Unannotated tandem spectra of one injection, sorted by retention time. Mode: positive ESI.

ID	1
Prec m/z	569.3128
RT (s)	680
569.3155 -- 1.000
567.4313 -- 0.065
567.2940 -- 0.078
497.1196 -- 0.069
493.1741 -- 0.071
407.1110 -- 0.097
384.8669 -- 0.100
380.9654 -- 0.088
376.7944 -- 0.065
367.0384 -- 0.065
364.1953 -- 0.071
355.8937 -- 0.072
352.8960 -- 0.087
350.8344 -- 0.079
309.9214 -- 0.071
305.9241 -- 0.069
286.8109 -- 0.099
284.8047 -- 0.110
273.9406 -- 0.094
273.1418 -- 0.063
263.9172 -- 0.065
259.0891 -- 0.063
254.9908 -- 0.094
247.0670 -- 0.096
245.8406 -- 0.093
245.0029 -- 0.074
231.0595 -- 0.065
226.9553 -- 0.090
218.9224 -- 0.075
205.1036 -- 0.069
190.9955 -- 0.066
188.0020 -- 0.079
184.8924 -- 0.137
172.1007 -- 0.072
120.9871 -- 0.079
100.9551 -- 0.069
//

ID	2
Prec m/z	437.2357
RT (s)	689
437.2356 -- 1.000
435.1924 -- 0.059
395.1954 -- 0.056
390.3263 -- 0.052
385.8387 -- 0.065
382.2043 -- 0.063
367.8006 -- 0.106
350.7675 -- 0.055
342.2350 -- 0.050
331.1725 -- 0.060
327.8050 -- 0.072
324.8006 -- 0.049
314.7379 -- 0.054
302.1462 -- 0.066
301.9355 -- 0.056
298.9001 -- 0.052
296.1879 -- 0.053
282.2744 -- 0.049
268.1109 -- 0.068
264.7964 -- 0.050
257.1029 -- 0.049
249.1618 -- 0.071
240.0962 -- 0.066
208.1152 -- 0.083
206.9955 -- 0.055
200.9994 -- 0.057
193.0478 -- 0.055
186.1099 -- 0.050
184.8883 -- 0.116
177.0515 -- 0.060
172.0994 -- 0.067
170.9943 -- 0.053
163.0312 -- 0.067
148.9844 -- 0.054
129.9817 -- 0.053
119.0837 -- 0.058
//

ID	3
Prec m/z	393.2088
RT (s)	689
393.2107 -- 1.000
391.3720 -- 0.073
391.3127 -- 0.092
331.1725 -- 0.075
318.1679 -- 0.095
317.8524 -- 0.118
313.1670 -- 0.089
311.1581 -- 0.079
311.1336 -- 0.086
293.1375 -- 0.076
285.0498 -- 0.114
263.0333 -- 0.075
249.1053 -- 0.079
248.7886 -- 0.097
241.0684 -- 0.112
237.1821 -- 0.073
235.2056 -- 0.114
235.1019 -- 0.079
230.9478 -- 0.092
228.8862 -- 0.086
203.0166 -- 0.095
197.0621 -- 0.087
187.0221 -- 0.075
184.8862 -- 0.171
174.9866 -- 0.125
172.0956 -- 0.090
157.0141 -- 0.083
155.0105 -- 0.075
149.0220 -- 0.100
148.9577 -- 0.079
145.0069 -- 0.078
140.0153 -- 0.090
126.9783 -- 0.151
120.9827 -- 0.081
115.9655 -- 0.070
107.0894 -- 0.109
//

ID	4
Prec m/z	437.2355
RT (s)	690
437.2347 -- 1.000
373.1877 -- 0.062
368.2162 -- 0.076
347.9288 -- 0.098
333.8692 -- 0.069
328.1011 -- 0.092
324.8328 -- 0.059
321.0819 -- 0.077
313.1670 -- 0.061
300.7828 -- 0.076
294.1695 -- 0.065
283.0563 -- 0.091
273.0597 -- 0.059
251.0857 -- 0.059
247.0920 -- 0.069
238.0645 -- 0.080
235.0135 -- 0.061
231.0626 -- 0.063
228.8681 -- 0.059
227.0715 -- 0.063
224.8710 -- 0.074
217.1583 -- 0.106
204.9328 -- 0.066
197.0425 -- 0.069
183.1145 -- 0.070
181.1000 -- 0.059
180.9128 -- 0.074
176.9880 -- 0.062
169.0089 -- 0.061
167.9871 -- 0.076
166.0758 -- 0.099
161.0121 -- 0.085
158.9855 -- 0.061
144.0090 -- 0.076
134.0953 -- 0.105
132.9904 -- 0.073
//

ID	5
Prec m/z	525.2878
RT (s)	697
525.2886 -- 1.000
523.2708 -- 0.047
522.1874 -- 0.048
486.7899 -- 0.058
483.1565 -- 0.050
463.2752 -- 0.045
419.6884 -- 0.053
400.9660 -- 0.043
382.3248 -- 0.051
368.8422 -- 0.057
344.0688 -- 0.059
338.9993 -- 0.047
328.9408 -- 0.044
327.2233 -- 0.059
320.8673 -- 0.056
311.9827 -- 0.042
301.1554 -- 0.052
295.9383 -- 0.043
285.9432 -- 0.050
284.8116 -- 0.044
274.9518 -- 0.046
270.9355 -- 0.059
269.1160 -- 0.053
252.8770 -- 0.106
239.0874 -- 0.051
230.0727 -- 0.059
213.0739 -- 0.045
212.0929 -- 0.046
202.8581 -- 0.053
185.0754 -- 0.054
185.0267 -- 0.044
184.8850 -- 0.093
172.0956 -- 0.086
145.0654 -- 0.041
128.9540 -- 0.053
62.9306 -- 0.059
//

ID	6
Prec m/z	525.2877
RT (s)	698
525.2888 -- 1.000
522.3944 -- 0.045
491.2781 -- 0.061
481.3799 -- 0.049
480.8000 -- 0.043
450.9802 -- 0.055
421.1843 -- 0.056
410.0363 -- 0.052
408.8217 -- 0.043
381.1209 -- 0.041
380.9347 -- 0.041
364.8142 -- 0.055
358.0385 -- 0.042
353.0684 -- 0.067
347.1249 -- 0.054
337.0405 -- 0.065
301.1520 -- 0.046
299.9390 -- 0.054
295.8050 -- 0.054
282.8124 -- 0.042
280.9501 -- 0.042
272.9482 -- 0.045
272.1409 -- 0.062
267.1241 -- 0.055
264.0110 -- 0.051
259.0509 -- 0.057
254.1039 -- 0.051
239.1024 -- 0.040
214.1023 -- 0.045
207.9891 -- 0.055
200.8585 -- 0.040
186.1153 -- 0.063
185.0105 -- 0.051
175.0076 -- 0.050
172.0958 -- 0.075
162.9907 -- 0.056
//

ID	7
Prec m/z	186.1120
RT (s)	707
181.9545 -- 0.089
169.9830 -- 0.116
169.0685 -- 0.102
167.1150 -- 0.128
164.9022 -- 0.102
163.9676 -- 0.111
163.9107 -- 0.105
154.0740 -- 0.096
151.0540 -- 0.118
148.9603 -- 0.093
146.9413 -- 0.127
143.9519 -- 0.096
139.1230 -- 0.086
131.9381 -- 0.084
129.9684 -- 0.150
128.9608 -- 0.463
127.9762 -- 0.094
126.9667 -- 0.775
119.9759 -- 0.128
119.9630 -- 0.105
118.9678 -- 0.610
117.9810 -- 0.169
117.9596 -- 0.084
116.9711 -- 1.000
112.9965 -- 0.091
107.0833 -- 0.098
101.9502 -- 0.098
100.9558 -- 0.317
100.9335 -- 0.087
99.9678 -- 0.499
98.9598 -- 0.731
97.9677 -- 0.084
96.0490 -- 0.087
86.9421 -- 0.093
76.9088 -- 0.094
68.0239 -- 0.121
//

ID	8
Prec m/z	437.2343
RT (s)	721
437.2336 -- 1.000
391.3005 -- 0.091
383.1019 -- 0.097
371.8830 -- 0.094
357.3012 -- 0.098
353.1703 -- 0.095
337.1751 -- 0.089
335.8843 -- 0.097
333.8073 -- 0.088
333.0052 -- 0.106
332.1852 -- 0.097
331.8128 -- 0.106
323.8517 -- 0.094
318.6997 -- 0.089
317.1367 -- 0.131
315.1750 -- 0.116
311.1964 -- 0.088
310.8809 -- 0.119
306.8599 -- 0.109
282.8807 -- 0.111
281.8701 -- 0.102
280.7533 -- 0.094
267.0490 -- 0.088
265.8744 -- 0.095
263.7621 -- 0.095
260.8100 -- 0.103
246.8059 -- 0.094
212.0970 -- 0.125
202.9400 -- 0.092
177.0937 -- 0.111
174.8969 -- 0.133
172.1007 -- 0.195
167.9974 -- 0.120
155.9894 -- 0.088
139.0595 -- 0.089
97.9892 -- 0.092
//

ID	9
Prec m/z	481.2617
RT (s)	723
481.2599 -- 1.000
479.6582 -- 0.064
434.8450 -- 0.095
430.7386 -- 0.065
427.4856 -- 0.067
418.1826 -- 0.078
407.8170 -- 0.083
396.9080 -- 0.073
396.7852 -- 0.062
388.8546 -- 0.075
383.3318 -- 0.080
372.8804 -- 0.079
340.1785 -- 0.063
335.9535 -- 0.076
334.7777 -- 0.063
324.8147 -- 0.066
324.3455 -- 0.076
322.3546 -- 0.064
315.8318 -- 0.077
315.0630 -- 0.077
311.6945 -- 0.070
298.9411 -- 0.063
292.9330 -- 0.067
286.0505 -- 0.066
267.0555 -- 0.076
254.1026 -- 0.101
246.8576 -- 0.069
243.0899 -- 0.072
239.8251 -- 0.073
232.9270 -- 0.072
224.1234 -- 0.067
188.0619 -- 0.063
186.8997 -- 0.063
172.0941 -- 0.072
164.0454 -- 0.061
145.0701 -- 0.067
//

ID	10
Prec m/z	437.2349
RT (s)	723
437.2338 -- 1.000
422.6987 -- 0.111
389.7881 -- 0.092
383.0088 -- 0.089
381.8310 -- 0.095
380.8411 -- 0.092
376.3970 -- 0.085
371.0210 -- 0.129
362.8839 -- 0.100
356.8205 -- 0.108
347.7952 -- 0.103
345.1755 -- 0.088
343.7920 -- 0.091
342.8234 -- 0.094
326.2600 -- 0.088
316.8004 -- 0.108
308.7746 -- 0.088
307.3197 -- 0.102
283.8905 -- 0.088
273.8879 -- 0.108
267.9041 -- 0.091
235.0011 -- 0.097
228.0027 -- 0.095
226.8905 -- 0.094
206.8683 -- 0.108
194.8886 -- 0.088
185.0211 -- 0.088
182.9639 -- 0.099
176.9562 -- 0.086
160.0072 -- 0.112
156.9716 -- 0.091
144.9762 -- 0.097
141.1796 -- 0.103
140.9076 -- 0.102
113.0682 -- 0.085
100.9511 -- 0.100
//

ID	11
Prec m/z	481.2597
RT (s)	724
481.2624 -- 1.000
478.7574 -- 0.072
471.9360 -- 0.078
442.1208 -- 0.077
433.1595 -- 0.073
425.7489 -- 0.084
420.8453 -- 0.067
409.8226 -- 0.086
395.8434 -- 0.065
395.0228 -- 0.067
387.3196 -- 0.071
385.3543 -- 0.069
375.2832 -- 0.075
365.8168 -- 0.074
335.7750 -- 0.063
324.8111 -- 0.091
318.3199 -- 0.079
304.9061 -- 0.066
300.8413 -- 0.067
300.1005 -- 0.072
297.0538 -- 0.071
294.8755 -- 0.070
267.9073 -- 0.072
250.1792 -- 0.063
248.9004 -- 0.120
242.1858 -- 0.070
241.0210 -- 0.098
232.9221 -- 0.079
230.8921 -- 0.135
202.8960 -- 0.090
174.8979 -- 0.120
173.9493 -- 0.063
167.1276 -- 0.065
158.0769 -- 0.063
132.9285 -- 0.065
129.0970 -- 0.066
//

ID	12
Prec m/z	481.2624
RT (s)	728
481.2604 -- 1.000
471.9192 -- 0.076
455.6738 -- 0.078
444.1549 -- 0.072
438.4758 -- 0.067
435.2020 -- 0.080
428.8393 -- 0.070
388.8785 -- 0.071
359.2619 -- 0.082
346.9916 -- 0.076
326.8890 -- 0.065
315.0730 -- 0.085
313.1037 -- 0.068
310.8952 -- 0.068
301.0278 -- 0.072
299.1992 -- 0.081
288.8818 -- 0.074
285.8827 -- 0.081
285.0968 -- 0.073
248.9019 -- 0.073
232.9262 -- 0.225
230.8890 -- 0.091
229.1299 -- 0.067
214.9171 -- 0.263
192.9140 -- 0.064
188.9169 -- 0.082
188.8753 -- 0.071
186.9225 -- 0.134
174.8919 -- 0.071
170.9268 -- 0.101
166.9423 -- 0.069
163.9768 -- 0.064
158.9254 -- 0.068
150.9245 -- 0.069
146.0319 -- 0.069
140.9166 -- 0.077
//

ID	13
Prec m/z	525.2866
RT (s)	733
525.2895 -- 1.000
522.9578 -- 0.122
513.8293 -- 0.102
501.2457 -- 0.125
490.7054 -- 0.093
488.8489 -- 0.119
485.6502 -- 0.114
462.3300 -- 0.093
455.4658 -- 0.102
439.1525 -- 0.100
427.0258 -- 0.096
424.8105 -- 0.106
414.8807 -- 0.096
412.7658 -- 0.114
402.2965 -- 0.097
394.8912 -- 0.128
393.1038 -- 0.097
353.1692 -- 0.102
349.0422 -- 0.103
341.9225 -- 0.097
307.9232 -- 0.100
304.9411 -- 0.120
295.9793 -- 0.105
295.8972 -- 0.094
288.9189 -- 0.096
250.9369 -- 0.105
230.8883 -- 0.147
215.9211 -- 0.115
214.9641 -- 0.114
214.9174 -- 0.346
197.0314 -- 0.103
192.9042 -- 0.093
188.9214 -- 0.164
170.9283 -- 0.144
127.0881 -- 0.106
97.0392 -- 0.125
//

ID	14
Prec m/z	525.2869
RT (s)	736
525.2887 -- 1.000
523.7308 -- 0.076
522.2170 -- 0.085
520.2883 -- 0.078
501.2679 -- 0.076
486.8512 -- 0.087
471.2672 -- 0.076
470.8099 -- 0.094
469.9865 -- 0.081
459.1349 -- 0.082
453.2794 -- 0.090
452.5095 -- 0.078
443.1793 -- 0.106
439.3169 -- 0.107
415.1519 -- 0.076
405.3283 -- 0.080
385.7566 -- 0.094
356.0023 -- 0.080
349.2724 -- 0.078
342.8825 -- 0.101
318.7957 -- 0.083
313.1973 -- 0.085
301.1036 -- 0.077
288.7905 -- 0.078
275.0275 -- 0.076
256.8891 -- 0.087
247.1014 -- 0.076
214.9141 -- 0.182
211.0764 -- 0.090
205.0154 -- 0.091
195.1108 -- 0.076
194.2122 -- 0.104
172.0964 -- 0.131
156.8846 -- 0.077
140.9189 -- 0.075
98.9836 -- 0.077
//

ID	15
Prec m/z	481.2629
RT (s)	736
481.2607 -- 1.000
478.9492 -- 0.097
455.6821 -- 0.104
443.1604 -- 0.096
441.1287 -- 0.136
406.1611 -- 0.102
395.4048 -- 0.100
394.4765 -- 0.131
381.8040 -- 0.100
370.4128 -- 0.102
369.0750 -- 0.110
366.8253 -- 0.094
362.2974 -- 0.117
360.7025 -- 0.094
348.3109 -- 0.093
339.7682 -- 0.100
331.2180 -- 0.121
318.8721 -- 0.093
301.9320 -- 0.100
297.0560 -- 0.116
296.1571 -- 0.128
290.8785 -- 0.104
258.8813 -- 0.121
256.9247 -- 0.093
248.9014 -- 0.127
247.9865 -- 0.116
232.9286 -- 0.244
219.0607 -- 0.100
214.9164 -- 0.219
204.9318 -- 0.096
202.8916 -- 0.141
174.8963 -- 0.162
172.1060 -- 0.117
158.9291 -- 0.099
143.0018 -- 0.096
140.9200 -- 0.094
//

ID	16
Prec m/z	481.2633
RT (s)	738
481.2615 -- 1.000
465.7344 -- 0.106
456.2766 -- 0.102
448.1564 -- 0.099
446.7688 -- 0.100
432.0434 -- 0.100
417.2081 -- 0.105
412.5035 -- 0.106
399.3398 -- 0.111
390.2597 -- 0.102
386.2919 -- 0.106
386.0146 -- 0.099
367.8275 -- 0.097
366.3003 -- 0.106
351.3188 -- 0.099
350.8719 -- 0.120
347.3732 -- 0.105
345.1981 -- 0.099
336.3548 -- 0.114
315.0625 -- 0.102
302.9900 -- 0.106
272.9121 -- 0.097
268.0443 -- 0.100
265.9137 -- 0.117
264.8806 -- 0.130
249.8967 -- 0.114
248.9029 -- 0.120
243.9184 -- 0.194
239.1578 -- 0.102
232.9288 -- 0.149
230.8922 -- 0.179
214.9179 -- 0.100
211.1305 -- 0.105
174.9010 -- 0.153
98.9737 -- 0.111
54.0698 -- 0.109
//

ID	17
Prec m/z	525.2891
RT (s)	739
525.2864 -- 1.000
495.8311 -- 0.109
494.2080 -- 0.097
481.4062 -- 0.113
479.8025 -- 0.097
476.2691 -- 0.106
457.7512 -- 0.092
447.9629 -- 0.111
443.1687 -- 0.107
441.1151 -- 0.106
433.8885 -- 0.106
429.8114 -- 0.109
418.6955 -- 0.100
417.1147 -- 0.091
412.9033 -- 0.100
406.0051 -- 0.117
401.8463 -- 0.103
387.3318 -- 0.125
349.3629 -- 0.101
343.4129 -- 0.097
331.2402 -- 0.111
273.0960 -- 0.098
267.1144 -- 0.110
250.9345 -- 0.157
230.8917 -- 0.252
222.9141 -- 0.091
214.9208 -- 0.104
211.0939 -- 0.094
195.0904 -- 0.091
192.9460 -- 0.104
186.9271 -- 0.213
186.1238 -- 0.101
181.0172 -- 0.089
164.0532 -- 0.094
158.8277 -- 0.095
110.0791 -- 0.095
//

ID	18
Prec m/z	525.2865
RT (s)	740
525.2861 -- 1.000
521.2092 -- 0.096
515.9492 -- 0.109
493.8588 -- 0.097
479.4540 -- 0.096
473.2976 -- 0.094
455.4785 -- 0.094
445.8196 -- 0.097
433.1351 -- 0.099
429.2485 -- 0.118
422.9157 -- 0.096
415.8327 -- 0.091
414.9131 -- 0.100
412.7379 -- 0.093
409.2919 -- 0.096
398.9266 -- 0.093
397.8831 -- 0.091
390.3845 -- 0.091
360.7629 -- 0.107
352.0792 -- 0.109
351.2516 -- 0.096
340.7803 -- 0.119
337.8693 -- 0.112
328.3029 -- 0.134
318.8810 -- 0.103
313.1037 -- 0.102
286.9135 -- 0.096
273.9572 -- 0.091
246.1057 -- 0.094
245.9685 -- 0.106
230.2536 -- 0.138
202.1028 -- 0.091
188.1874 -- 0.094
164.9149 -- 0.100
148.9553 -- 0.105
130.0555 -- 0.093
//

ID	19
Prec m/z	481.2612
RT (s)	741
481.2603 -- 1.000
445.9455 -- 0.107
433.7227 -- 0.120
422.1475 -- 0.117
413.0391 -- 0.102
403.7411 -- 0.130
403.1479 -- 0.108
400.2697 -- 0.100
396.4372 -- 0.096
386.8428 -- 0.096
375.8190 -- 0.107
363.1455 -- 0.137
358.3544 -- 0.124
358.1324 -- 0.110
353.8007 -- 0.102
349.8438 -- 0.107
331.2195 -- 0.183
326.0449 -- 0.102
316.8963 -- 0.115
315.8850 -- 0.107
314.0752 -- 0.096
313.2018 -- 0.122
306.0911 -- 0.146
285.8188 -- 0.110
283.2136 -- 0.105
281.9438 -- 0.115
272.9218 -- 0.105
248.1055 -- 0.100
236.1210 -- 0.098
230.8901 -- 0.288
218.0880 -- 0.100
204.9386 -- 0.183
201.0839 -- 0.102
172.9049 -- 0.108
172.0955 -- 0.095
152.9385 -- 0.124
//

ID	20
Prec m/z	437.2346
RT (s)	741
437.2345 -- 1.000
419.1957 -- 0.116
418.3049 -- 0.109
383.7837 -- 0.136
366.8406 -- 0.121
359.7631 -- 0.109
357.9632 -- 0.162
357.8391 -- 0.107
355.3166 -- 0.107
350.9090 -- 0.124
348.9234 -- 0.109
347.8439 -- 0.134
325.8601 -- 0.119
321.9089 -- 0.119
306.3207 -- 0.147
305.8649 -- 0.116
302.3328 -- 0.109
301.8353 -- 0.121
280.9834 -- 0.111
279.9348 -- 0.116
268.3307 -- 0.107
256.3067 -- 0.144
243.8531 -- 0.109
234.9548 -- 0.104
230.8951 -- 0.112
219.8705 -- 0.106
214.9270 -- 0.146
202.8898 -- 0.167
200.1267 -- 0.112
192.9152 -- 0.121
180.9797 -- 0.104
179.1499 -- 0.112
165.0808 -- 0.104
141.9597 -- 0.107
139.0526 -- 0.121
123.9523 -- 0.106
//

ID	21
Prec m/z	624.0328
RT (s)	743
624.0339 -- 0.023
622.0294 -- 1.000
558.0194 -- 0.036
541.0042 -- 0.025
540.0066 -- 0.144
477.9856 -- 0.051
475.9919 -- 0.042
455.9864 -- 0.042
413.9770 -- 0.030
331.9505 -- 0.028
287.9453 -- 0.030
//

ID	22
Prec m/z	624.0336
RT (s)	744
624.0322 -- 0.030
622.0298 -- 1.000
558.0130 -- 0.033
541.0131 -- 0.035
540.0041 -- 0.140
477.9901 -- 0.077
475.9905 -- 0.036
455.9882 -- 0.049
415.9713 -- 0.029
413.9762 -- 0.033
393.9722 -- 0.051
351.9584 -- 0.029
329.9561 -- 0.026
//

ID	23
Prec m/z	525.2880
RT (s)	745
525.2875 -- 1.000
523.2803 -- 0.149
521.2497 -- 0.132
484.2272 -- 0.114
464.6964 -- 0.122
459.1610 -- 0.159
443.4260 -- 0.114
430.9656 -- 0.109
418.4348 -- 0.137
411.4863 -- 0.114
405.9767 -- 0.105
397.2091 -- 0.109
389.3762 -- 0.100
379.9650 -- 0.125
370.8871 -- 0.114
362.8612 -- 0.134
354.7433 -- 0.100
354.2793 -- 0.104
351.8962 -- 0.129
345.0353 -- 0.120
339.2101 -- 0.110
331.8600 -- 0.129
330.6986 -- 0.100
329.1569 -- 0.112
315.0719 -- 0.146
314.1490 -- 0.114
301.0897 -- 0.120
296.0578 -- 0.112
283.1733 -- 0.129
232.0365 -- 0.100
227.1002 -- 0.105
218.9165 -- 0.120
197.0620 -- 0.112
172.9519 -- 0.099
157.9944 -- 0.104
100.9311 -- 0.115
//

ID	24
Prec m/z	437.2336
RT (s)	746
437.2351 -- 1.000
429.6956 -- 0.105
419.8306 -- 0.110
406.7300 -- 0.112
394.1171 -- 0.105
382.0292 -- 0.133
370.8144 -- 0.103
365.8739 -- 0.101
356.7229 -- 0.115
353.2287 -- 0.122
345.8592 -- 0.124
345.2302 -- 0.107
341.8451 -- 0.105
335.9244 -- 0.133
331.9396 -- 0.115
328.8828 -- 0.112
327.8167 -- 0.101
317.8416 -- 0.131
310.9406 -- 0.110
303.1454 -- 0.107
301.1138 -- 0.112
295.8492 -- 0.101
270.1277 -- 0.105
255.9979 -- 0.115
237.9449 -- 0.108
216.0173 -- 0.114
215.1010 -- 0.101
213.9800 -- 0.107
206.9284 -- 0.128
200.8555 -- 0.119
186.0175 -- 0.112
185.0212 -- 0.100
159.9705 -- 0.107
158.0806 -- 0.105
140.9978 -- 0.103
114.0554 -- 0.108
//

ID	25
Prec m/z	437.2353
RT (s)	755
437.2361 -- 1.000
406.3292 -- 0.116
368.9547 -- 0.116
368.8380 -- 0.112
355.3389 -- 0.128
354.9044 -- 0.114
352.3587 -- 0.106
343.3278 -- 0.119
329.1677 -- 0.114
319.7261 -- 0.102
317.7955 -- 0.138
315.2916 -- 0.111
311.8245 -- 0.102
297.8012 -- 0.116
294.9916 -- 0.125
294.9677 -- 0.121
272.0980 -- 0.104
267.1011 -- 0.109
266.9517 -- 0.107
249.0895 -- 0.128
245.0309 -- 0.107
241.9199 -- 0.106
206.0783 -- 0.123
203.9068 -- 0.114
180.9422 -- 0.125
178.9476 -- 0.125
170.0038 -- 0.102
140.0834 -- 0.107
139.0033 -- 0.125
131.9288 -- 0.102
130.0043 -- 0.104
128.9886 -- 0.111
116.0960 -- 0.102
113.9613 -- 0.106
109.1023 -- 0.130
97.9696 -- 0.116
//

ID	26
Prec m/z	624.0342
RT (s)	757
624.0309 -- 0.023
622.0300 -- 1.000
558.0156 -- 0.038
541.0070 -- 0.024
540.0032 -- 0.157
477.9882 -- 0.058
475.9906 -- 0.039
415.9727 -- 0.027
413.9781 -- 0.024
393.9675 -- 0.032
//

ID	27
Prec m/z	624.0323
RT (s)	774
624.0234 -- 0.033
622.0293 -- 1.000
558.0157 -- 0.051
541.0076 -- 0.024
540.0054 -- 0.135
477.9881 -- 0.058
475.9876 -- 0.038
415.9703 -- 0.027
413.9738 -- 0.021
393.9693 -- 0.039
//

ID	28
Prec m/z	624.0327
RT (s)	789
624.0311 -- 0.029
622.0286 -- 1.000
558.0148 -- 0.033
541.0052 -- 0.044
540.0070 -- 0.118
477.9886 -- 0.067
475.9904 -- 0.033
455.9878 -- 0.036
415.9713 -- 0.027
413.9765 -- 0.042
393.9691 -- 0.044
351.9620 -- 0.021
331.9536 -- 0.022
274.9340 -- 0.022
125.9903 -- 0.027
//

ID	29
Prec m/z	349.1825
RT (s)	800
349.1805 -- 1.000
327.0865 -- 0.081
309.1556 -- 0.082
290.9093 -- 0.081
288.8851 -- 0.113
285.1675 -- 0.084
282.8624 -- 0.106
277.9427 -- 0.107
277.1347 -- 0.087
275.1528 -- 0.079
265.1685 -- 0.087
264.1563 -- 0.082
261.7356 -- 0.090
257.0933 -- 0.079
235.1232 -- 0.081
234.8946 -- 0.087
229.0245 -- 0.079
228.8891 -- 0.078
226.0202 -- 0.087
225.0529 -- 0.087
211.0215 -- 0.116
206.9468 -- 0.094
197.0453 -- 0.091
193.0078 -- 0.100
191.0560 -- 0.090
172.0304 -- 0.099
168.1340 -- 0.084
165.0069 -- 0.084
161.0096 -- 0.088
158.0095 -- 0.082
137.0254 -- 0.090
128.9594 -- 0.110
124.0055 -- 0.106
112.9624 -- 0.079
98.9163 -- 0.102
48.0455 -- 0.078
//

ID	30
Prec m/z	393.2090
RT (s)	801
393.2078 -- 1.000
391.6939 -- 0.042
389.7490 -- 0.038
375.1717 -- 0.037
368.0521 -- 0.036
331.1144 -- 0.048
329.1755 -- 0.045
327.1585 -- 0.049
326.1417 -- 0.038
318.8347 -- 0.036
317.8664 -- 0.033
314.9140 -- 0.049
311.1717 -- 0.049
309.1521 -- 0.103
307.1610 -- 0.038
307.1334 -- 0.036
307.0690 -- 0.052
299.0949 -- 0.035
296.1844 -- 0.033
285.1726 -- 0.033
285.1274 -- 0.034
279.2067 -- 0.041
273.0728 -- 0.033
267.0816 -- 0.064
249.9687 -- 0.033
242.9536 -- 0.033
230.1509 -- 0.033
184.9861 -- 0.036
175.9845 -- 0.034
174.9917 -- 0.040
172.1044 -- 0.074
151.0343 -- 0.035
149.0264 -- 0.061
149.0228 -- 0.049
138.1655 -- 0.035
111.0712 -- 0.034
//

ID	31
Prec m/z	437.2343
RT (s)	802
437.2362 -- 1.000
418.8090 -- 0.045
411.9099 -- 0.048
404.7640 -- 0.052
391.1276 -- 0.044
383.1256 -- 0.041
364.1574 -- 0.059
361.1593 -- 0.060
329.1927 -- 0.050
328.8900 -- 0.047
314.0187 -- 0.057
311.9438 -- 0.041
311.8737 -- 0.055
305.3749 -- 0.056
275.1461 -- 0.055
273.1713 -- 0.052
271.9308 -- 0.041
251.1297 -- 0.044
243.0373 -- 0.041
240.9500 -- 0.047
240.0838 -- 0.074
239.0777 -- 0.041
224.1383 -- 0.041
217.1583 -- 0.039
213.9219 -- 0.042
211.0188 -- 0.055
207.1527 -- 0.041
193.9906 -- 0.044
179.0912 -- 0.046
173.0539 -- 0.041
156.0789 -- 0.049
154.1207 -- 0.044
146.1255 -- 0.041
131.9745 -- 0.040
120.0792 -- 0.055
112.0875 -- 0.041
//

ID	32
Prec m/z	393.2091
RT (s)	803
393.2094 -- 1.000
359.9856 -- 0.053
355.8564 -- 0.054
353.1775 -- 0.050
344.8324 -- 0.052
339.2152 -- 0.048
329.1755 -- 0.120
329.0794 -- 0.067
321.6949 -- 0.052
313.3535 -- 0.059
309.1602 -- 0.050
309.1400 -- 0.081
303.9109 -- 0.077
298.0038 -- 0.050
286.1751 -- 0.059
286.0964 -- 0.055
285.0855 -- 0.056
271.8883 -- 0.050
268.0702 -- 0.049
218.0880 -- 0.048
213.9976 -- 0.049
208.9017 -- 0.050
196.9951 -- 0.050
193.1113 -- 0.057
189.0173 -- 0.054
187.0112 -- 0.048
174.8971 -- 0.058
173.1141 -- 0.049
172.1008 -- 0.048
160.0349 -- 0.053
159.9721 -- 0.063
155.0080 -- 0.051
151.0051 -- 0.057
130.0860 -- 0.050
129.9591 -- 0.048
128.0220 -- 0.053
//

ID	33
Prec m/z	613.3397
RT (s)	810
613.3353 -- 1.000
611.3132 -- 0.103
610.4249 -- 0.123
522.6895 -- 0.101
520.9958 -- 0.112
495.1627 -- 0.108
473.6738 -- 0.103
454.3380 -- 0.101
435.8448 -- 0.108
429.9224 -- 0.125
423.8563 -- 0.132
418.3740 -- 0.103
410.2696 -- 0.099
407.1432 -- 0.101
406.7662 -- 0.101
395.2902 -- 0.099
380.9422 -- 0.128
380.8802 -- 0.112
370.8796 -- 0.103
367.8348 -- 0.099
359.3861 -- 0.106
358.8926 -- 0.128
301.0829 -- 0.145
283.1199 -- 0.110
256.9722 -- 0.101
245.0894 -- 0.097
239.0593 -- 0.099
225.0321 -- 0.119
220.1005 -- 0.117
212.9520 -- 0.110
200.1491 -- 0.106
186.1071 -- 0.097
171.0800 -- 0.110
161.0272 -- 0.112
140.9152 -- 0.104
60.8972 -- 0.108
//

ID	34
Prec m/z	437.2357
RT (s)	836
437.2349 -- 1.000
412.2086 -- 0.087
411.6801 -- 0.110
404.6562 -- 0.094
397.1102 -- 0.099
388.4747 -- 0.103
351.0355 -- 0.107
347.1988 -- 0.085
334.8215 -- 0.092
333.0017 -- 0.103
319.1649 -- 0.099
317.1262 -- 0.097
303.0694 -- 0.090
299.1097 -- 0.107
295.0497 -- 0.088
277.1380 -- 0.088
262.1281 -- 0.123
261.0446 -- 0.094
242.0498 -- 0.105
236.1210 -- 0.096
203.1157 -- 0.090
202.0547 -- 0.097
197.1318 -- 0.114
191.9693 -- 0.116
191.0231 -- 0.121
184.1409 -- 0.123
172.0968 -- 0.121
165.0936 -- 0.119
158.0770 -- 0.202
143.1183 -- 0.088
131.0809 -- 0.092
130.0849 -- 0.184
120.0640 -- 0.103
115.9655 -- 0.134
110.0679 -- 0.097
101.0231 -- 0.108
//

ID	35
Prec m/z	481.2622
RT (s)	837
481.2610 -- 1.000
469.0130 -- 0.074
461.2193 -- 0.080
419.1183 -- 0.084
416.2380 -- 0.073
354.0175 -- 0.090
331.2267 -- 0.088
309.9600 -- 0.074
305.9137 -- 0.072
297.0581 -- 0.084
288.9256 -- 0.073
287.1440 -- 0.072
279.0208 -- 0.072
277.9030 -- 0.072
255.1111 -- 0.072
253.1689 -- 0.085
250.0065 -- 0.077
237.0474 -- 0.084
227.0613 -- 0.076
221.9179 -- 0.080
221.0156 -- 0.080
220.0385 -- 0.074
215.0631 -- 0.080
203.0590 -- 0.085
198.1225 -- 0.076
197.0118 -- 0.094
183.0500 -- 0.076
172.0950 -- 0.142
164.9225 -- 0.073
163.0261 -- 0.078
162.9982 -- 0.078
160.0877 -- 0.109
135.0015 -- 0.073
127.9950 -- 0.076
126.0906 -- 0.101
88.0446 -- 0.073
//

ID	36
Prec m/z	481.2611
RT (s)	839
481.2619 -- 1.000
479.2839 -- 0.065
441.1935 -- 0.071
441.0181 -- 0.066
423.0726 -- 0.068
418.8170 -- 0.069
404.9799 -- 0.066
400.3811 -- 0.064
396.9991 -- 0.075
395.6655 -- 0.085
374.2250 -- 0.059
362.2745 -- 0.084
359.9778 -- 0.061
357.2487 -- 0.059
338.9919 -- 0.099
329.1965 -- 0.061
329.1171 -- 0.095
317.2429 -- 0.074
314.9069 -- 0.064
313.1597 -- 0.066
294.9608 -- 0.085
272.9088 -- 0.064
270.1472 -- 0.063
246.0681 -- 0.084
234.9311 -- 0.059
233.1733 -- 0.073
230.9356 -- 0.083
212.9315 -- 0.064
211.1369 -- 0.064
211.0243 -- 0.071
201.0950 -- 0.061
186.1070 -- 0.085
186.0419 -- 0.073
178.9263 -- 0.065
173.0957 -- 0.066
172.0958 -- 0.188
//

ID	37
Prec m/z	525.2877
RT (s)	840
525.2864 -- 1.000
523.3122 -- 0.073
522.2805 -- 0.077
459.0659 -- 0.067
458.3081 -- 0.077
455.3638 -- 0.077
440.6552 -- 0.065
435.8156 -- 0.069
430.8419 -- 0.064
428.0819 -- 0.134
425.0930 -- 0.065
406.2211 -- 0.083
383.4604 -- 0.068
351.1099 -- 0.063
349.2203 -- 0.072
338.7796 -- 0.075
335.1562 -- 0.079
312.0598 -- 0.082
307.1944 -- 0.063
305.0520 -- 0.074
299.0100 -- 0.070
269.0735 -- 0.065
258.1046 -- 0.072
254.2200 -- 0.075
244.0735 -- 0.079
243.0714 -- 0.072
239.1023 -- 0.077
226.9632 -- 0.063
219.0459 -- 0.077
209.0941 -- 0.083
203.1270 -- 0.064
194.1208 -- 0.065
186.0799 -- 0.064
172.0948 -- 0.127
156.9144 -- 0.095
136.0730 -- 0.067
//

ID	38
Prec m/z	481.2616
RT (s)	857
481.2612 -- 1.000
479.2495 -- 0.075
462.2316 -- 0.053
435.3013 -- 0.051
424.0159 -- 0.065
408.2630 -- 0.043
383.2152 -- 0.046
367.1527 -- 0.059
326.8781 -- 0.049
311.0774 -- 0.045
309.0193 -- 0.050
293.2667 -- 0.043
293.1764 -- 0.044
293.0251 -- 0.046
287.1511 -- 0.048
285.1403 -- 0.051
278.9577 -- 0.048
268.1581 -- 0.062
268.1190 -- 0.047
265.1426 -- 0.052
254.1005 -- 0.114
249.1084 -- 0.054
246.1805 -- 0.052
235.1354 -- 0.043
226.1008 -- 0.044
217.2460 -- 0.059
211.9408 -- 0.056
210.0582 -- 0.048
209.1861 -- 0.062
186.1088 -- 0.109
172.0969 -- 0.098
164.9199 -- 0.047
149.0960 -- 0.043
147.9961 -- 0.042
125.0170 -- 0.045
45.0019 -- 0.059
//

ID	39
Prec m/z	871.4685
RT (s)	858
871.4708 -- 0.609
863.5574 -- 0.095
647.2469 -- 0.092
644.1618 -- 0.095
610.9554 -- 0.094
582.9200 -- 0.097
574.2180 -- 0.191
573.2219 -- 0.540
561.6081 -- 0.104
555.2094 -- 0.146
549.7112 -- 0.108
515.0961 -- 0.090
511.0662 -- 0.090
493.2587 -- 0.290
475.6963 -- 0.104
449.0150 -- 0.118
433.0481 -- 0.109
421.2249 -- 0.099
415.0871 -- 0.118
397.1498 -- 0.089
397.1181 -- 0.090
395.0491 -- 0.104
392.9500 -- 0.101
341.2134 -- 0.090
300.2667 -- 0.175
299.2565 -- 1.000
274.9728 -- 0.247
259.9826 -- 0.089
250.0096 -- 0.085
230.9538 -- 0.109
226.9505 -- 0.087
197.8889 -- 0.109
195.0025 -- 0.101
176.9906 -- 0.101
120.9893 -- 0.101
114.1318 -- 0.090
//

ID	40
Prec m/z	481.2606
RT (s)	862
481.2635 -- 1.000
478.3144 -- 0.053
441.2148 -- 0.056
435.2284 -- 0.079
405.2964 -- 0.054
404.1167 -- 0.047
385.1791 -- 0.057
361.1784 -- 0.055
360.2271 -- 0.048
359.2204 -- 0.049
331.1364 -- 0.075
321.2032 -- 0.048
315.3518 -- 0.068
313.1846 -- 0.067
301.2141 -- 0.058
301.1853 -- 0.061
255.1052 -- 0.055
254.0968 -- 0.063
245.0186 -- 0.056
240.0804 -- 0.068
236.1058 -- 0.046
235.9225 -- 0.063
218.0821 -- 0.061
217.0793 -- 0.051
212.0943 -- 0.081
198.9390 -- 0.058
198.1323 -- 0.049
194.0821 -- 0.049
187.9121 -- 0.047
186.1126 -- 0.052
172.0959 -- 0.057
167.1895 -- 0.055
167.0815 -- 0.048
164.9251 -- 0.116
148.1244 -- 0.056
140.0647 -- 0.063
//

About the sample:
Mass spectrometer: maXis
Run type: blank
Title: Cave Bacteria Metabolic Profiling
